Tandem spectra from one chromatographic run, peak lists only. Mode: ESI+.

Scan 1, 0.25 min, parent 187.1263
83.0857 19
88.0217 100
119.9140 6
187.1265 48

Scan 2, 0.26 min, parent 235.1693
82.7234 4
88.0218 4
89.7350 3
92.8546 3
114.8290 3
140.6492 3
179.1066 28
202.5936 3
235.1697 100

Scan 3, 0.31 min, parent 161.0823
79.0292 9
92.0494 12
93.0448 49
95.0604 19
96.0445 21
105.0448 5
107.0606 7
108.0557 8
111.0556 9
119.0604 22
120.0557 85
121.0640 26
134.0713 17
161.0826 100

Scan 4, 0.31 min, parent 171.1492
83.0857 11
89.0711 79
171.1493 100

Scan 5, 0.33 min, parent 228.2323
142.6854 2
228.2324 100

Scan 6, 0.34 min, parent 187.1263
83.0858 21
88.0217 100
128.4899 4
129.5653 4
176.3438 4
187.1269 44

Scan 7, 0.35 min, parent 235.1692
111.0587 2
179.1068 23
180.1098 4
197.8803 3
235.1695 100

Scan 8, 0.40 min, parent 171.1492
83.0858 14
89.0710 72
171.1494 100

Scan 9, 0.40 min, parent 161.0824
79.0293 11
92.0495 9
93.0449 58
95.0605 22
96.0446 24
107.0603 4
108.0557 4
111.0552 4
119.0606 18
120.0557 88
121.0642 23
134.0715 17
161.0823 100

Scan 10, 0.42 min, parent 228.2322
84.5195 1
92.7638 2
228.2324 100

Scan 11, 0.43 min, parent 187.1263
75.4823 4
83.0859 24
88.0217 100
98.7481 4
187.1265 39

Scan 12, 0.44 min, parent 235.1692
82.9046 2
155.8318 3
179.1067 19
235.1695 100

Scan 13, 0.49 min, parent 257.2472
140.0684 48
191.0252 6
204.1041 4
234.9140 5
234.9514 100

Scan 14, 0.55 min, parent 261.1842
84.9600 25
88.9528 22
190.9887 21
191.9905 7
205.1233 12
218.9838 67
219.9850 62
220.9442 23
220.9813 65
233.0103 22
234.0128 14
237.9081 41
238.9544 29
261.1845 100

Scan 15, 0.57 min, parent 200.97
84.9599 26
97.0077 8
102.9700 4
128.1432 6
134.9988 22
135.9993 7
148.0184 10
153.0095 13
162.9939 25
163.9947 7
172.9781 8
190.9886 100
191.9898 35
200.9731 19

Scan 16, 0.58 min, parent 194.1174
107.9599 4
108.9611 17
109.9587 100
130.0168 22
135.0440 43
136.0476 4
152.9511 5
153.9485 24
171.9591 22
194.1176 78

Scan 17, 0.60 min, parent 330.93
80.9481 7
84.9601 4
90.9768 39
120.0031 7
134.0193 5
150.0141 33
194.9460 8
205.9894 20
216.9509 13
217.9889 100
234.9616 17
285.9760 6

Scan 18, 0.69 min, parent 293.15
230.0820 4
230.1175 9
247.1114 4
247.1449 8
248.0899 6
248.1269 7
258.1126 9
261.1216 6
275.1028 9
275.1392 32
276.0879 7
276.1233 34
276.1963 5
293.1504 100

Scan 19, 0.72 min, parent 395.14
331.1217 29
332.1151 33
333.0992 25
333.1395 25
350.1277 35
351.1534 22
360.1075 35
361.1357 27
377.0851 37
377.1347 64
378.1188 82
379.1012 35
379.1461 25
395.1389 100

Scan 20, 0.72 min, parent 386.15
189.0908 33
243.1016 28
259.0971 31
277.1070 30
287.0915 51
305.1016 75
315.0859 26
323.1145 59
333.0967 77
333.1342 38
351.1084 100
352.1053 37
369.1213 71
370.1199 26

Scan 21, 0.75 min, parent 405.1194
123.0809 10
207.1009 8
217.0873 11
261.0746 8
307.0841 11
325.0929 27
334.0995 9
343.1021 20
353.0860 23
360.1112 10
371.0972 11
388.1470 12
389.1099 10
405.1198 100

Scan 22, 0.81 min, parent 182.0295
88.9528 7
90.9480 6
113.9638 100
116.9662 14
130.9820 18
131.9742 37
136.0757 8
141.9587 17
144.9975 15
156.9976 7
159.0133 96
159.9694 20
160.0140 12
165.0548 5

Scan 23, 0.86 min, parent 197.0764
84.9597 14
99.0032 12
102.9692 6
104.9845 6
132.9791 10
137.0390 35
139.0345 100
140.0377 5
152.0566 6
161.0123 15
163.0014 5
174.9852 7
177.0701 6
179.0227 13

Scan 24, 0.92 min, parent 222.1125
85.0285 5
87.0438 4
91.0544 8
119.0493 17
135.0441 6
149.0231 5
163.0388 6
176.1069 4
176.9805 4
178.0856 3
178.1227 18
204.1019 8
205.0980 6
222.1125 100

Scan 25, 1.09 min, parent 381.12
138.0549 30
168.0649 22
317.1078 24
318.0996 40
319.1275 27
335.1202 26
336.1101 42
337.1387 26
345.1050 39
346.0961 30
363.1179 81
364.1047 100
364.1466 29
365.1325 31

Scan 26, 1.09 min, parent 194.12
89.0599 33
107.0491 5
133.0860 8
135.0442 48
136.0475 6
170.9733 2
171.0268 3
176.0717 2
194.1180 100

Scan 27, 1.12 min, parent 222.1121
85.0286 10
87.0442 9
91.0544 7
119.0493 18
135.0448 7
163.0389 11
163.0735 5
176.9805 7
178.1225 16
179.0813 5
199.9965 6
204.1018 8
205.0980 8
222.1126 100

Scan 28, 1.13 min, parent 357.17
130.0862 2
156.1022 4
223.1435 2
225.1377 3
239.1389 3
254.1626 16
255.1658 4
294.0968 3
305.1017 2
322.0934 3
339.1185 2
340.1021 5
341.1266 2
357.1662 100

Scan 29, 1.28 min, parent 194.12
89.0598 38
107.0491 3
133.0861 10
135.0441 48
136.0478 5
149.0599 2
170.9731 3
176.0709 2
176.1081 2
177.1015 4
194.1177 100

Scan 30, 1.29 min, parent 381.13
300.0874 18
317.1092 24
318.1006 33
335.1201 21
336.1121 29
345.1073 11
346.0946 25
346.1330 12
363.0768 12
363.1179 50
364.1023 62
364.1463 31
365.1324 32
381.1247 100

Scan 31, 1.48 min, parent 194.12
89.0598 36
107.0490 4
133.0859 8
135.0440 52
136.0475 6
149.0599 2
176.1075 2
194.1177 100

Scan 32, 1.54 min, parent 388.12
191.0702 25
215.1070 25
245.0796 26
261.0755 24
271.0965 25
289.0723 25
289.1072 55
307.0825 67
325.0924 72
335.0756 70
335.1132 74
353.0812 100
353.1228 72
371.0872 31

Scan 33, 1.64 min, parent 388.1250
217.0858 33
289.1071 77
307.0804 93
307.1135 49
317.0665 34
317.1027 39
325.0912 71
335.0762 93
335.1121 89
353.0863 100
353.1228 86
354.0861 35
371.0952 68
371.1346 80

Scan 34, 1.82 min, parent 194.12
89.0598 40
107.0492 4
107.0702 2
133.0859 11
135.0440 51
136.0474 5
151.0965 2
176.0694 2
176.1073 2
194.1176 100

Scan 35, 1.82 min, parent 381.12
229.0858 28
317.1098 29
318.0980 40
335.1205 25
336.1102 39
337.1395 25
345.1041 24
346.0952 29
346.1321 24
363.1140 100
364.1010 77
364.1424 29
365.1367 41
381.1201 86

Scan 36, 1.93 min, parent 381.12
110.0602 20
213.0908 25
271.0963 22
318.0984 49
319.1261 24
320.1147 21
335.1215 24
346.0949 33
363.1171 67
363.1560 24
364.1014 56
364.1459 39
365.1315 30
381.1232 100

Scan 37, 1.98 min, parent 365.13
227.1059 14
258.1126 14
301.1119 23
302.1022 15
303.1302 16
319.1233 16
320.1152 19
321.1437 17
330.1005 14
347.1216 43
348.0717 9
348.1112 50
348.1530 30
365.1312 100

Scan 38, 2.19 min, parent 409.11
271.0975 26
329.1060 25
346.1309 32
364.1061 24
364.1465 25
373.0938 25
374.1281 40
375.1130 30
391.1028 58
391.1499 28
392.1000 49
392.1437 74
393.1245 43
409.1078 100

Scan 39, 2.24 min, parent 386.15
217.0865 29
259.0967 43
277.1072 27
287.0911 44
305.1019 81
323.0764 28
323.1153 29
333.0953 50
333.1328 35
351.1086 100
351.1460 27
352.1056 34
369.1216 72
386.1447 39

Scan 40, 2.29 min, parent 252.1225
104.1071 10
119.0857 4
124.0757 4
164.1073 4
188.1074 4
190.0865 4
207.1152 5
208.0967 6
216.1026 6
234.1126 100
235.1135 18
236.0918 5
252.1216 22

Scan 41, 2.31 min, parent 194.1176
107.0492 6
135.0441 54
136.0475 5
149.0599 2
150.0915 2
176.0703 2
176.1071 6
177.1012 3
194.1178 100

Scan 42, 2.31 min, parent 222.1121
91.0542 10
107.0856 8
116.0707 7
119.0492 24
135.0435 12
163.0390 23
176.9805 10
178.0862 9
178.1228 24
199.9963 7
204.1011 16
205.0991 13
205.1345 9
222.1126 100

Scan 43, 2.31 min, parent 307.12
110.0603 32
173.0963 31
244.0982 31
246.1138 28
261.1246 50
262.1095 33
263.1394 39
272.0915 34
289.1177 100
289.1552 31
290.1043 75
290.1426 43
291.0969 28
291.1332 39

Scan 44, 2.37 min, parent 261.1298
81.0336 1
95.0495 1
95.0854 1
107.0494 1
126.0552 2
132.1023 1
135.0809 1
165.0912 1
181.0859 1
227.0914 1
243.1131 1
244.0956 1
244.1343 1
261.1308 100

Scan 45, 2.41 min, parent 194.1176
107.0491 4
112.0870 3
135.0441 54
136.0477 5
176.0705 2
176.1069 5
177.1020 2
194.1179 100

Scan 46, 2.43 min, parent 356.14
187.0759 32
229.0865 31
247.0972 29
275.0918 55
293.1036 71
303.0866 30
303.1234 33
311.1217 37
321.0997 78
322.0929 43
338.0869 36
338.1256 51
339.1111 100
340.1049 34

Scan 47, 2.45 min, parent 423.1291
271.0978 26
359.1151 25
360.1106 21
360.1487 24
361.1383 21
377.1323 25
378.1242 26
388.1049 21
388.1495 24
405.1227 64
406.1068 49
406.1639 46
407.1422 30
423.1269 100

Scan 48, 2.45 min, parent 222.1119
91.0543 9
107.0855 8
116.0709 7
119.0492 17
120.0810 8
163.0393 16
163.0753 7
176.1070 13
178.0858 7
178.1225 17
199.9968 9
204.1022 27
205.1341 15
222.1127 100

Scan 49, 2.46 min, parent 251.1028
88.0395 25
146.0602 100
147.0636 13
215.0821 4
251.1029 7

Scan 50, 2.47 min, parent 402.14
213.0911 39
275.0923 52
285.1124 38
303.0863 50
303.1227 61
321.0967 78
321.1343 52
331.1188 48
339.1062 61
349.0928 77
349.1287 79
367.1002 100
367.1435 51
385.1046 46

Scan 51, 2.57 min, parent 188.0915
96.0445 17
100.0394 22
100.0758 8
102.0915 11
114.0550 10
118.0651 4
128.0706 10
142.0500 25
142.0864 100
143.0900 10
146.0605 16
146.0812 50
170.0815 24
188.0916 11

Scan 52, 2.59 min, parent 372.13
175.0751 52
217.0862 58
263.0897 61
273.0764 55
273.1120 79
291.0866 97
291.1228 73
309.0971 100
319.0809 66
319.1175 99
337.0888 99
337.1304 98
354.1172 61
355.0969 82

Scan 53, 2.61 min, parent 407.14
111.0443 13
147.0799 9
173.0965 10
211.1120 9
343.1205 18
344.1160 23
361.1321 9
362.1273 24
371.1177 14
389.1295 33
390.1169 56
390.1662 16
391.1491 16
407.1381 100

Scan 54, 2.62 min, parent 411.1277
215.1073 36
257.1176 38
313.1072 38
329.1024 52
331.1195 60
349.1324 38
359.1120 56
375.1118 36
376.1017 52
377.1255 65
393.1235 79
394.1087 67
395.1387 58
411.1251 100

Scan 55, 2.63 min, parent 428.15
201.0914 27
215.1075 27
285.1121 28
301.1070 51
319.1195 28
329.1030 32
347.1134 90
365.1273 48
375.1072 68
393.1192 100
394.1154 41
411.1289 69
412.1314 39
428.1516 31

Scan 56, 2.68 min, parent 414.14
243.1020 39
287.1281 45
305.1004 40
315.0856 68
315.1223 55
333.0975 100
333.1338 49
343.1190 42
351.1082 63
361.0910 74
361.1293 66
379.0970 85
379.1398 70
397.1075 63

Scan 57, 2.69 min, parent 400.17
231.1010 31
273.1117 49
301.1067 50
319.0819 34
319.1183 70
320.1171 28
329.1021 32
337.0928 42
337.1274 49
347.1128 80
365.0861 45
365.1244 100
366.1231 37
383.1399 53

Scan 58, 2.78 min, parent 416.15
271.0961 33
273.1123 30
289.1068 35
299.0911 31
299.1271 28
317.1022 58
317.1373 31
335.1124 61
345.0968 36
353.1232 39
363.1076 63
381.1171 100
399.1281 44
416.1453 34

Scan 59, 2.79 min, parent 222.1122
91.0543 12
117.0549 17
119.0493 22
135.0804 7
163.0389 18
163.0753 10
176.1073 13
176.9811 8
178.0862 9
178.1224 20
204.1019 27
205.0990 7
205.1351 9
222.1125 100

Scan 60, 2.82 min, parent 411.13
215.1073 60
329.1023 63
331.1189 77
347.1165 64
348.1084 56
349.1321 52
359.1140 53
375.1115 67
376.1004 69
377.0803 54
377.1236 76
393.1188 73
394.1089 100
395.1376 100

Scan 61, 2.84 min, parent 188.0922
96.0445 16
100.0394 23
100.0757 11
102.0914 12
114.0551 13
128.0706 8
142.0500 25
142.0864 100
143.0901 9
146.0812 48
147.0851 5
170.0814 22
188.0924 11

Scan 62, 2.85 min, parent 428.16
213.0918 31
273.1119 36
283.0965 37
287.0925 34
301.1075 48
319.1175 46
329.1014 60
329.1393 33
347.1128 80
365.1259 43
375.1073 66
393.1165 100
394.1183 32
411.1311 71

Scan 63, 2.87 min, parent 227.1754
83.0858 4
100.1121 100
101.1155 8
209.1650 29
210.1681 5
227.1756 44

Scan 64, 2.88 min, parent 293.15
124.0758 7
206.1177 14
230.0817 6
230.1179 9
247.1068 5
247.1458 7
248.1293 7
249.1239 6
258.1123 5
275.1019 9
275.1392 22
276.0871 11
276.1231 25
293.1497 100

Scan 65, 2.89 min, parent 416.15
271.0964 25
273.1128 28
289.1076 42
317.1018 49
317.1391 29
335.1129 63
345.0963 31
353.1231 39
363.1055 73
363.1442 28
364.1105 24
381.1180 100
382.1184 36
399.1284 32

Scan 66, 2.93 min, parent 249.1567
152.0709 3
161.0962 4
188.0943 3
203.1203 5
203.9383 3
204.1017 6
216.0894 5
226.9549 3
231.1132 59
231.1473 5
232.0968 14
232.1161 8
232.1318 6
249.1582 100

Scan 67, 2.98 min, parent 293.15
124.0755 7
159.0810 5
230.1171 7
232.0966 4
232.1332 5
247.1454 8
248.1270 8
249.1243 7
261.1350 9
275.1017 8
275.1385 26
276.0867 7
276.1233 22
293.1508 100

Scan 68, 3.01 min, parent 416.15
247.0961 32
271.0966 38
289.1068 49
299.0910 38
317.1023 71
317.1387 46
335.1128 90
345.0964 41
353.1211 40
363.1075 100
363.1454 42
381.1166 97
382.1196 39
399.1289 59

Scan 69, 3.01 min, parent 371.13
89.0599 97
133.0858 80
203.1065 52
291.0862 50
291.1232 48
308.1142 50
309.1352 50
319.1181 92
336.1101 66
337.0915 76
337.1289 100
354.1206 72
355.1427 53
371.1250 49

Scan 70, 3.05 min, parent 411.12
243.1013 45
269.1171 46
331.1174 68
347.1139 46
349.1301 53
359.1136 54
375.1064 61
376.1462 51
377.1250 100
393.1173 68
394.1146 63
394.1588 59
395.1335 76
411.1191 67

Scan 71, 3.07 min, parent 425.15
227.1071 47
343.1172 67
345.0966 53
345.1355 48
361.1313 53
362.1245 56
373.1306 61
390.1167 49
391.0945 57
391.1477 64
407.1388 68
408.1258 79
409.1140 50
425.1439 100

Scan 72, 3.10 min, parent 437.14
95.0490 22
355.1191 27
357.1367 24
373.1323 32
374.1232 38
375.1495 25
392.1355 22
401.1262 25
402.1235 29
403.1053 33
419.1398 58
420.1269 61
420.1797 28
437.1461 100

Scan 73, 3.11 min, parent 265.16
83.0492 5
124.0755 5
161.0961 5
176.1069 6
204.1019 6
219.1499 27
220.0962 9
220.1528 5
230.1174 12
247.1109 15
247.1441 100
248.0902 16
248.1278 34
248.1478 16

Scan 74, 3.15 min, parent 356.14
189.0908 46
201.0909 47
203.1066 45
247.0962 71
275.0909 84
275.1273 60
293.1024 100
303.0858 51
303.1223 67
321.0965 81
321.1333 87
338.1231 65
339.1056 96
339.1455 64

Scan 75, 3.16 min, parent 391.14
149.0234 100
150.0266 8
167.0339 9
311.1116 6
321.0966 5
339.1079 6
357.1164 5
373.1347 7
374.1236 9
374.1658 5
391.1440 32

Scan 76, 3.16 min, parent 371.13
89.0598 76
133.0859 61
201.0902 40
273.1123 61
289.1068 37
291.1227 60
308.1148 36
319.1175 59
327.2026 43
336.1093 42
337.0919 51
337.1284 100
354.1165 46
355.1405 40

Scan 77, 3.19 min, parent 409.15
285.1123 25
299.1273 23
327.1234 24
329.1386 25
345.1356 27
346.1310 25
347.1109 28
364.1417 22
373.1349 24
374.1246 34
391.1458 55
392.1364 55
393.1133 26
409.1543 100

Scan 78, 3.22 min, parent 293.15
122.0598 8
124.0754 9
147.0916 7
201.0907 7
230.1174 9
247.1449 8
248.1270 14
249.1234 7
258.1121 10
275.1020 13
275.1378 24
276.0871 10
276.1231 34
293.1493 100

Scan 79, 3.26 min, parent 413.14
215.1066 56
315.1220 87
333.0969 60
333.1331 84
351.1067 63
361.0906 73
361.1288 93
378.1183 55
379.0969 93
379.1443 100
395.1367 61
396.1251 57
397.1136 59
397.1586 62

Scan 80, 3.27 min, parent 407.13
241.1230 11
315.1238 12
343.1206 22
344.1557 12
345.1408 12
361.1342 14
362.1259 13
371.1158 11
372.1098 14
389.1254 32
390.1141 29
390.1652 21
391.1432 12
407.1339 100

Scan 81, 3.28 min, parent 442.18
185.0939 41
245.1138 72
297.1119 34
315.1231 39
333.1337 36
343.1180 57
361.1310 75
371.1123 36
379.1424 70
389.1238 91
407.0943 50
407.1389 100
408.1339 39
425.1483 66

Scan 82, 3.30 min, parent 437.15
95.0493 37
311.1289 41
327.1228 42
355.1193 43
373.1301 45
374.1281 50
391.1415 49
401.1264 48
402.1169 60
403.1029 50
403.1424 45
419.1372 100
420.1239 85
420.1761 45

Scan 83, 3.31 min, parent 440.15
285.1121 29
313.1064 39
331.1178 29
341.1012 46
341.1386 38
359.1109 69
359.1524 37
377.1219 64
387.1029 46
387.1502 32
405.1110 74
405.1587 44
422.1463 34
423.1295 100

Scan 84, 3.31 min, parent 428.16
255.1018 36
285.1118 38
301.1063 46
319.1184 47
329.1017 66
329.1393 44
347.1127 93
365.1243 68
375.1037 90
375.1510 54
393.1135 100
393.1568 46
394.1149 37
411.1262 75

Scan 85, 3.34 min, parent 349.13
213.1279 13
222.9488 16
257.1172 14
285.1132 15
286.1081 17
303.1279 17
304.1196 18
305.1486 17
331.1255 27
332.1145 31
332.1501 24
332.1873 13
333.1432 17
349.1321 100

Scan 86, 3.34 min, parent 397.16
271.1324 59
299.1275 73
315.1233 63
317.1056 76
317.1391 71
333.1351 65
334.1317 68
345.1339 84
362.1280 68
363.1060 100
363.1459 73
379.1475 65
380.1357 98
381.1143 85

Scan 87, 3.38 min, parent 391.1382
95.0493 5
109.0649 4
149.0235 100
150.0263 9
167.0344 9
311.1113 4
328.1187 4
339.1084 7
346.1326 5
356.1130 5
373.1324 10
374.1247 8
374.1714 6

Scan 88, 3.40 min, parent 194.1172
93.0702 3
107.0492 6
107.0855 3
135.0441 54
135.0802 3
136.0477 6
149.0601 3
149.0963 4
150.0917 4
176.0704 2
178.0863 2
194.1176 100

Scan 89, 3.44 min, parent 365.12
213.0914 17
301.1120 23
301.1399 22
302.1033 20
303.1281 17
319.1213 26
320.1526 17
330.1367 20
347.1160 38
347.1575 31
348.1075 33
348.1451 39
349.1345 21
365.1237 100

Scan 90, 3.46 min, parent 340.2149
187.1116 11
189.0912 15
203.1070 10
217.0865 9
231.1020 14
249.1109 10
259.0959 17
277.1089 17
295.1220 13
305.1034 17
305.1394 9
322.1312 15
323.1163 23
340.2132 100

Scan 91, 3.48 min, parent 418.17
87.0442 40
109.0648 39
291.1229 43
301.1056 47
319.1177 60
329.1017 42
337.1291 66
347.1126 62
355.1451 36
365.1225 89
373.1327 49
383.1367 100
400.1489 37
401.1202 69

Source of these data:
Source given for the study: environmental samples
Acquired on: Q Exactive
Preparation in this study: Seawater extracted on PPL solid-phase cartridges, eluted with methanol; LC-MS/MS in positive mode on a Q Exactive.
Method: positive mode
Extract: PPL solid-phase extraction
Material: seawater dissolved organic matter
Title: Marine DOM Hawaii K-Bay Survey
